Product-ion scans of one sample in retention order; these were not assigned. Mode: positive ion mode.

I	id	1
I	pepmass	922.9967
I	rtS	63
  789.9991 <100>
  677.9809 <75>
  565.9583 <57>
  321.9347 <44>
  341.9400 <24>
  339.9456 <21>
  453.9482 <20>
  543.9656 <20>
  545.9442 <19>
  451.9610 <17>
  790.9947 <16>
  807.9999 <16>
  342.9197 <14>
  563.9727 <14>
  433.9400 <13>
  657.9742 <12>
  678.9823 <11>
  319.9365 <11>
  247.9370 <9>
  586.9750 <9>
  431.9419 <9>
  454.9327 <9>
  299.9242 <8>
  471.9638 <8>
  525.9599 <8>
  636.3959 <8>
  371.9349 <7>
  566.9540 <7>

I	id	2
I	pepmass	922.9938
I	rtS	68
  789.9907 <100>
  677.9772 <71>
  565.9621 <38>
  321.9301 <31>
  657.9696 <30>
  563.9704 <24>
  791.0001 <22>
  319.9339 <21>
  453.9548 <20>
  675.9798 <19>
  342.9296 <18>
  545.9558 <17>
  566.9592 <15>
  678.9815 <14>
  586.9473 <13>
  433.9446 <13>
  339.9470 <12>
  454.9488 <12>
  452.9360 <12>
  341.9372 <11>
  451.9648 <11>
  247.9414 <10>
  431.9516 <10>
  769.9698 <10>
  727.1544 <9>
  525.9562 <8>
  248.9159 <8>
  299.9353 <8>

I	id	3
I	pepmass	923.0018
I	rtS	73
  923.0131 <100>
  789.9831 <88>
  677.9788 <62>
  565.9636 <31>
  321.9309 <21>
  453.9439 <18>
  433.9538 <18>
  342.9302 <16>
  675.9680 <16>
  341.9350 <16>
  545.9505 <16>
  250.9159 <15>
  808.0072 <14>
  563.9611 <14>
  451.9403 <14>
  319.9392 <14>
  657.9581 <12>
  339.9352 <12>
  678.9631 <11>
  330.9692 <10>
  431.9486 <8>
  357.9384 <8>
  473.9529 <8>
  621.9552 <8>
  474.9302 <8>
  175.9923 <8>
  268.9294 <8>
  543.9518 <8>

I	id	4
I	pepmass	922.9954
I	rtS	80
  677.9791 <100>
  789.9932 <79>
  565.9643 <40>
  321.9292 <31>
  790.9879 <22>
  453.9497 <16>
  451.9513 <14>
  675.9716 <14>
  433.9363 <14>
  319.9379 <13>
  678.9735 <13>
  523.9509 <13>
  566.9535 <13>
  246.9139 <12>
  545.9713 <10>
  339.9385 <10>
  413.9299 <9>
  563.9626 <9>
  657.9797 <9>
  543.9579 <9>
  299.9318 <8>
  188.8279 <8>
  341.9396 <8>
  361.8331 <7>
  250.9140 <7>
  350.9665 <7>
  615.7405 <7>
  411.9521 <7>

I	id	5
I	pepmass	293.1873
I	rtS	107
  202.1100 <100>
  193.1389 <36>
  145.0485 <29>
  123.1138 <21>
  162.0768 <5>
  252.9298 <5>
  188.8890 <5>
  165.1126 <4>
  228.1327 <4>
  216.8716 <4>
  258.9123 <4>
  203.1116 <4>
  284.1932 <4>
  234.9510 <3>
  278.9085 <3>

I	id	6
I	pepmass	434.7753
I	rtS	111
  334.7314 <100>
  202.1090 <81>
  335.2332 <64>
  284.1868 <54>
  234.1791 <31>
  402.2161 <19>
  284.6980 <19>
  145.0462 <18>
  335.7252 <17>
  203.1104 <17>
  385.2708 <17>
  123.1087 <15>
  368.8699 <14>
  324.2142 <14>
  228.1178 <12>
  184.1334 <12>
  349.8689 <12>
  243.1490 <11>
  193.1448 <11>
  390.2093 <10>
  347.8330 <10>
  414.8584 <10>
  303.2089 <10>
  308.9103 <9>
  386.8168 <9>
  162.0769 <9>
  302.1982 <9>
  403.2101 <9>

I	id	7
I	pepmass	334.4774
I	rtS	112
  202.1089 <100>
  123.1120 <27>
  302.1966 <26>
  284.1907 <23>
  294.9227 <23>
  312.9255 <21>
  285.1825 <20>
  193.1340 <19>
  331.1182 <18>
  120.0526 <16>
  276.9059 <16>
  145.0471 <12>
  324.2170 <12>
  258.8976 <12>
  184.1261 <12>
  245.1512 <11>
  284.6861 <10>
  166.1612 <9>
  228.1226 <9>
  313.1012 <8>
  300.8962 <7>
  303.1281 <7>
  254.8783 <6>
  204.1178 <6>
  290.1573 <6>
  128.0978 <6>
  245.8688 <6>
  327.2309 <5>

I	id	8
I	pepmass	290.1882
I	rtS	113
  202.1062 <100>
  145.0477 <81>
  143.0938 <46>
  123.1126 <21>
  284.1924 <12>
  227.1372 <10>
  193.1407 <10>
  203.1192 <10>
  228.1270 <10>
  245.1534 <8>
  221.9271 <8>
  128.1028 <8>
  251.9175 <7>
  115.0627 <7>
  140.1392 <7>
  219.0495 <7>
  171.1219 <7>
  162.0782 <6>
  156.1017 <6>
  269.9065 <6>
  183.1114 <6>
  234.1761 <5>
  159.0693 <5>

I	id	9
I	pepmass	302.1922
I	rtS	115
  202.1076 <100>
  216.1236 <64>
  123.1127 <47>
  145.0461 <40>
  203.1119 <25>
  159.0615 <23>
  228.1237 <21>
  193.1401 <15>
  227.8959 <11>
  266.9581 <11>
  162.0746 <10>
  263.9029 <10>
  251.9118 <10>
  146.0538 <9>
  143.0874 <7>
  115.0285 <7>
  128.1002 <7>
  284.1836 <7>
  250.9269 <7>
  269.9347 <7>
  144.9081 <6>
  227.1425 <6>
  124.1196 <6>
  264.9017 <5>
  283.1096 <5>
  242.1357 <5>
  194.9117 <4>
  281.9057 <4>

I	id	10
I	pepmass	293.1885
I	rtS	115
  202.1082 <100>
  145.0468 <60>
  216.1235 <56>
  143.0924 <49>
  123.1133 <40>
  284.1884 <23>
  193.1417 <23>
  245.1493 <16>
  159.0626 <16>
  227.1406 <15>
  228.1284 <11>
  203.1082 <11>
  217.1301 <7>
  285.1842 <7>
  250.1639 <6>
  128.1038 <6>
  144.0692 <6>
  162.0739 <6>
  204.1070 <5>
  184.1269 <5>
  115.0371 <5>
  156.1028 <5>
  140.1439 <4>
  243.1582 <4>
  230.9339 <4>
  273.8871 <4>
  215.8959 <4>
  218.1353 <4>

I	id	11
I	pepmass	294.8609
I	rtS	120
  202.1080 <100>
  145.0470 <67>
  143.0900 <36>
  216.1206 <31>
  284.1901 <25>
  120.0527 <24>
  250.1629 <22>
  159.0666 <21>
  203.1138 <18>
  250.9449 <18>
  245.1472 <17>
  123.1150 <13>
  184.1267 <12>
  217.1290 <12>
  227.1494 <10>
  222.9538 <10>
  162.0697 <10>
  285.1854 <10>
  140.1405 <9>
  289.1808 <9>
  243.1520 <9>
  266.1670 <8>
  270.9153 <8>
  169.0540 <7>
  228.1312 <7>
  271.1688 <6>
  278.9042 <5>

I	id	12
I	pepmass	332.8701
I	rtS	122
  216.1239 <100>
  202.1096 <89>
  145.0478 <49>
  143.0915 <48>
  159.0651 <36>
  250.1571 <35>
  245.1534 <27>
  294.9227 <26>
  227.1414 <20>
  184.1306 <16>
  324.2191 <16>
  123.1123 <13>
  190.1295 <11>
  284.1911 <11>
  263.1631 <10>
  312.9319 <10>
  203.1128 <9>
  126.0518 <9>
  162.0788 <8>
  325.2169 <8>
  271.1682 <8>
  251.1590 <7>
  276.9121 <7>
  228.1292 <7>
  284.0867 <6>
  317.9305 <6>
  302.0955 <6>
  115.0332 <5>

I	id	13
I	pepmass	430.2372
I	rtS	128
  216.1246 <100>
  123.1101 <14>
  159.0636 <13>
  217.1306 <10>
  428.2371 <6>
  176.0929 <4>
  202.1058 <4>
  160.0690 <4>
  284.1885 <3>
  298.1958 <3>
  242.1390 <3>
  291.2006 <3>
  124.1174 <3>
  290.8999 <2>
  364.9197 <2>
  323.3604 <2>
  346.8858 <2>
  218.1208 <2>
  308.3727 <2>
  322.3982 <2>
  414.8584 <2>

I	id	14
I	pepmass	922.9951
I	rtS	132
  789.9941 <100>
  677.9781 <87>
  565.9586 <50>
  453.9491 <38>
  321.9336 <35>
  790.9960 <32>
  451.9602 <29>
  543.9685 <24>
  566.9485 <22>
  678.9660 <21>
  675.9705 <20>
  411.9480 <15>
  341.9295 <14>
  545.9651 <14>
  361.9508 <14>
  657.9681 <13>
  247.9340 <13>
  229.9178 <12>
  339.9385 <12>
  564.9664 <12>
  236.9594 <11>
  433.9449 <11>
  655.9598 <11>
  299.9341 <11>
  769.9789 <10>
  460.9906 <9>
  340.9245 <9>
  468.2179 <9>

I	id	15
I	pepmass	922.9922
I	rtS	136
  789.9913 <100>
  677.9839 <82>
  565.9662 <48>
  321.9326 <43>
  453.9597 <32>
  431.9485 <27>
  341.9363 <25>
  790.9886 <20>
  657.9743 <20>
  678.9813 <19>
  319.9302 <17>
  523.9538 <16>
  411.9463 <15>
  545.9606 <14>
  433.9445 <14>
  563.9697 <14>
  566.9615 <14>
  676.0012 <13>
  454.9411 <12>
  250.9215 <12>
  247.9398 <11>
  248.9210 <11>
  413.9424 <11>
  370.9718 <11>
  299.9244 <10>
  892.9821 <9>
  268.0106 <9>
  769.9752 <9>

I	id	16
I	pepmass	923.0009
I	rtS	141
  789.9914 <100>
  677.9824 <56>
  321.9332 <41>
  453.9505 <38>
  678.9760 <30>
  565.9660 <27>
  454.9406 <24>
  339.9408 <20>
  543.9614 <19>
  790.9982 <19>
  433.9465 <18>
  319.9482 <17>
  675.9759 <16>
  299.9298 <14>
  431.9551 <13>
  175.9866 <13>
  545.9547 <13>
  229.9247 <12>
  770.9758 <12>
  807.9992 <12>
  269.9445 <11>
  566.9569 <11>
  657.9630 <11>
  185.9479 <11>
  872.1317 <10>
  432.9377 <9>
  563.9632 <9>
  627.9792 <9>

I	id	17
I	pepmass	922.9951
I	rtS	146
  789.9926 <100>
  677.9742 <68>
  565.9621 <35>
  321.9361 <21>
  545.9525 <20>
  657.9643 <18>
  342.9315 <14>
  655.9880 <14>
  451.9580 <12>
  790.9924 <12>
  350.9666 <12>
  678.9772 <11>
  339.9396 <11>
  453.9476 <11>
  246.9239 <10>
  523.9628 <10>
  566.9350 <10>
  328.9552 <9>
  433.9437 <9>
  431.9545 <8>
  454.9305 <8>
  319.9339 <8>
  563.9713 <8>
  250.9130 <8>
  679.9688 <8>
  341.9462 <8>
  349.9880 <8>
  675.9808 <8>

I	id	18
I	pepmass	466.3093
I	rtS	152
  412.2880 <100>
  337.2561 <61>
  319.2447 <37>
  413.2907 <24>
  338.2597 <15>
  320.2488 <11>
  295.2352 <9>
  213.1657 <7>
  159.1131 <7>
  209.1357 <7>
  158.0806 <6>
  430.2986 <6>
  293.2294 <5>
  227.1541 <4>
  199.1487 <4>
  414.2982 <4>
  309.2554 <3>
  211.1503 <3>
  281.2009 <3>
  277.2029 <3>
  318.2127 <3>
  249.1660 <3>
  339.2632 <3>
  241.1894 <3>
  225.1656 <3>
  185.1283 <3>
  255.1816 <3>
  239.1786 <2>

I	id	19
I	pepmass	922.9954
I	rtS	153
  789.9927 <100>
  677.9762 <74>
  510.2757 <40>
  657.9786 <39>
  321.9343 <30>
  565.9745 <30>
  453.9529 <28>
  433.9415 <21>
  566.9598 <21>
  678.9777 <18>
  341.9335 <17>
  545.9620 <17>
  504.2672 <17>
  511.2803 <15>
  299.9332 <14>
  790.9935 <14>
  488.2982 <14>
  655.9783 <13>
  412.2830 <12>
  769.9886 <11>
  250.9136 <11>
  319.9409 <11>
  523.9591 <11>
  291.9405 <10>
  505.2704 <10>
  454.9322 <10>
  505.9457 <9>
  259.9283 <9>

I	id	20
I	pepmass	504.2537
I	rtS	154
  486.2530 <100>
  468.2483 <35>
  487.2618 <33>
  488.2942 <22>
  450.2339 <17>
  442.2602 <15>
  458.2632 <15>
  460.2775 <13>
  422.2354 <11>
  424.2580 <11>
  451.2415 <9>
  440.2408 <8>
  406.2369 <8>
  180.0582 <7>
  426.2762 <7>
  469.2434 <7>
  458.5064 <7>
  425.2578 <7>
  325.6666 <6>
  411.2233 <6>
  470.2594 <6>
  462.2639 <6>
  427.8174 <6>
  271.1087 <6>
  426.7633 <6>
  283.1526 <6>
  404.2259 <6>
  410.4741 <6>

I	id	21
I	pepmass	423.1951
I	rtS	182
  423.2007 <100>
  293.8391 <12>
  297.9841 <9>
  295.1907 <9>
  341.8197 <9>
  342.8458 <7>
  346.8231 <7>
  285.8732 <7>
  323.8764 <7>
  260.9269 <6>
  362.8919 <6>
  313.2018 <6>
  398.8606 <6>
  345.1418 <5>

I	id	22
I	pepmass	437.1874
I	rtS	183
  299.2556 <100>
  268.2682 <37>
  350.8829 <27>
  303.1244 <26>
  368.8882 <18>
  284.1905 <17>
  314.8626 <14>
  357.3365 <14>
  360.8637 <13>
  357.8910 <13>
  249.9280 <12>
  299.9017 <12>
  356.8347 <11>
  396.8787 <11>
  369.8500 <10>
  233.1548 <9>
  316.8539 <8>
  378.8682 <8>
  300.2834 <8>

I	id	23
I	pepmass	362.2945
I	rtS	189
  340.3203 <100>
  283.2647 <92>
  335.1570 <54>
  302.1984 <39>
  341.3241 <29>
  353.1655 <24>
  284.2631 <17>
  123.1103 <14>
  317.1458 <11>
  303.2020 <9>
  324.2170 <7>
  318.1526 <6>
  272.8648 <6>
  300.2885 <6>
  287.8384 <6>
  354.1689 <6>
  284.1808 <5>
  320.8871 <4>
  290.9005 <4>
  329.8851 <4>
  203.1081 <3>
  301.1895 <3>

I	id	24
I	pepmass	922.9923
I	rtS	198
  677.9795 <100>
  789.9893 <93>
  565.9698 <53>
  543.9716 <39>
  453.9615 <38>
  321.9263 <37>
  319.9355 <35>
  250.9155 <34>
  433.9369 <31>
  657.9843 <27>
  678.9813 <26>
  454.9398 <24>
  431.9507 <21>
  790.9926 <21>
  299.9242 <20>
  544.9355 <19>
  452.5038 <18>
  566.9622 <17>
  545.9531 <16>
  472.9571 <15>
  655.9846 <14>
  675.9963 <13>
  473.9502 <11>
  434.9365 <11>

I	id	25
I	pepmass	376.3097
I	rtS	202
  368.3506 <100>
  311.2957 <84>
  302.1958 <52>
  369.3580 <26>
  326.2709 <21>
  312.3005 <16>
  376.3144 <12>
  123.1116 <11>
  303.2031 <11>
  328.3197 <9>
  346.8942 <7>
  284.1835 <7>
  324.2168 <6>
  341.2332 <6>
  184.1272 <6>
  373.1543 <5>
  291.8536 <5>
  234.1758 <4>
  128.1018 <4>
  354.8686 <3>

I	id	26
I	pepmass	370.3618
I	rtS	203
  142.1561 <100>
  202.1821 <18>
  143.1588 <12>
  290.3635 <4>
  203.1656 <3>
  266.8587 <2>

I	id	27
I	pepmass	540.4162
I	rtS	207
  340.3235 <100>
  283.2652 <54>
  341.3268 <31>
  284.2670 <13>
  366.3387 <9>
  123.1118 <9>
  342.3224 <4>
  300.2896 <4>
  326.3064 <3>
  451.4950 <3>
  537.3411 <3>
  479.4847 <3>
  241.1423 <3>
  516.4921 <3>
  301.1436 <2>
  285.2822 <2>
  367.3282 <2>

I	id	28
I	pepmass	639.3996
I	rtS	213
  553.2906 <100>
  373.2962 <81>

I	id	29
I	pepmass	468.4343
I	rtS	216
  368.3547 <100>
  311.2976 <64>
  369.3583 <24>
  328.3240 <14>
  312.3009 <13>
  329.3271 <4>
  412.3800 <4>
  370.3607 <4>
  394.3753 <2>

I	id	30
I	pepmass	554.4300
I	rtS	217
  340.3233 <100>
  283.2667 <34>
  551.3572 <33>
  552.3571 <15>
  341.3277 <12>
  554.4341 <11>
  123.1107 <9>
  465.2464 <5>
  284.2656 <4>
  501.2782 <4>
  300.2943 <4>
  124.1215 <4>
  366.3439 <3>
  468.4911 <3>

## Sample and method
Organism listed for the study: Multiple
Mass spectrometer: micrOTOF-Q II
Preparation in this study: Ethyl acetate extracts of isolate cultures; LC-MS on micrOTOF-Q II.
Treatment: root exudate added
Extract: ethyl acetate
Strain: isolate 208
Accession: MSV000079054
